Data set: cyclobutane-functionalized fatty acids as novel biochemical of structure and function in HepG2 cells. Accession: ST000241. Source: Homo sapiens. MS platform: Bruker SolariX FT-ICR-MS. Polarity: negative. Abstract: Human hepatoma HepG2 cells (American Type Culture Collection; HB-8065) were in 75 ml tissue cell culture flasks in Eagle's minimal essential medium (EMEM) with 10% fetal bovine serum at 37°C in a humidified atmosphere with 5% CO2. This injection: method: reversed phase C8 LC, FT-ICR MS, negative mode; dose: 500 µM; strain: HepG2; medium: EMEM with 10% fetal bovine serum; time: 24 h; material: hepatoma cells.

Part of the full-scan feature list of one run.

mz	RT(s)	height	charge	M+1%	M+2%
834.506	1485	3.3e6	1	56	-
278.187	1485	2.0e5	3	54	-
746.480	1485	1.5e5	-	-	-
1012.590	1488	2.5e5	1	72	-
860.520	1488	2.5e5	-	-	-
659.452	1488	1.6e5	-	-	-
645.437	1488	1.5e5	-	-	-
1038.604	1489	2.0e5	-	-	-
773.514	1489	1.9e5	-	-	-
762.489	1490	3.5e6	1	45	11
750.489	1490	2.4e5	-	-	-
254.179	1490	1.9e5	3	49	-
1650.995	1491	1.5e5	1	119	-
853.555	1492	3.7e5	-	-	-
1677.007	1493	2.1e5	1	101	-
788.503	1494	4.8e6	1	50	15
262.851	1494	2.8e5	3	54	-
826.537	1495	1.1e6	-	-	-
913.553	1495	6.5e5	1	48	22
951.204	1496	3.6e5	1	88	72
295.867	1499	7.3e5	-	-	-
1626.996	1501	2.9e5	-	-	-
1700.008	1501	2.2e5	1	53	-
887.539	1501	1.7e7	1	51	17
295.867	1501	1.0e6	3	45	-
1776.010	1502	3.5e5	1	119	66
443.793	1502	2.5e5	2	50	-
955.522	1502	1.8e5	-	-	-
827.541	1503	6.4e5	-	-	-
1699.007	1503	2.3e5	-	-	-
1653.012	1503	2.1e5	1	119	61
1590.046	1503	1.6e5	1	93	-
1619.024	1503	1.6e5	-	-	-
582.499	1504	1.7e6	1	39	10
246.178	1504	4.4e5	-	-	-
1627.999	1504	2.9e5	1	72	-
810.507	1506	4.3e6	-	-	-
270.187	1506	2.5e5	3	50	-
1549.964	1506	2.3e5	-	-	-
747.548	1507	2.3e6	-	-	-
812.513	1507	6.0e5	-	-	-
254.850	1508	4.3e5	-	-	-
734.353	1508	1.9e5	-	-	-
875.540	1509	6.0e5	1	44	-
950.612	1509	4.1e5	1	54	-
741.498	1509	3.4e5	-	-	-
749.553	1509	3.0e5	-	-	-
902.557	1509	2.1e5	-	-	-
811.511	1510	2.1e6	-	-	-
1550.968	1510	2.6e5	1	98	-
608.514	1510	1.5e5	-	-	-
901.554	1511	3.4e5	-	-	-
1575.971	1511	2.1e5	-	-	-
1499.951	1511	1.4e5	1	74	-
738.490	1512	1.5e7	1	45	11
246.178	1512	9.6e5	3	42	-
1477.950	1512	4.6e5	1	81	-
369.261	1512	2.1e5	2	52	-
1441.002	1512	1.9e5	-	-	-
863.541	1513	1.1e6	1	49	15
687.505	1513	1.7e5	-	-	-
760.512	1513	1.5e5	-	-	-
1576.972	1514	2.2e5	1	78	-
1469.980	1514	1.5e5	-	-	-
1503.959	1515	1.0e6	1	102	55
255.185	1515	5.9e5	-	-	-
1496.994	1515	2.4e5	-	-	-
1467.020	1515	2.4e5	-	-	-
1546.006	1515	1.6e5	-	-	-
1525.968	1516	2.4e5	1	120	71
760.494	1517	1.9e6	1	46	13
1529.978	1517	1.4e6	1	89	56
746.495	1517	2.5e5	-	-	-
764.504	1518	2.3e7	1	47	12
254.850	1518	1.4e6	-	-	-
382.270	1518	3.6e5	2	46	-
1495.991	1518	2.9e5	-	-	-
832.488	1518	2.2e5	1	63	-
382.256	1518	1.9e5	2	54	-
152.912	1518	1.6e5	-	-	-
1497.998	1518	1.7e5	-	-	-
1547.010	1518	1.5e5	1	85	-
725.316	1519	3.2e5	-	-	-
1453.953	1519	2.7e5	-	-	-
1655.029	1520	2.0e5	-	-	-
1522.006	1521	2.2e5	-	-	-
915.569	1522	5.8e5	-	-	-
637.492	1522	4.4e5	-	-	-
611.477	1522	2.7e5	1	43	-
772.509	1522	1.9e5	-	-	-
724.313	1523	9.7e5	-	-	-
1066.634	1523	9.0e5	1	66	25
1454.956	1523	2.8e5	-	-	-
238.178	1524	5.2e5	-	-	-
1479.962	1524	3.8e5	1	92	-
762.512	1524	1.4e5	-	-	-
688.477	1525	3.0e6	-	-	-
1040.620	1525	6.2e5	1	60	24
638.496	1525	2.2e5	-	-	-
862.536	1525	2.0e5	-	-	-
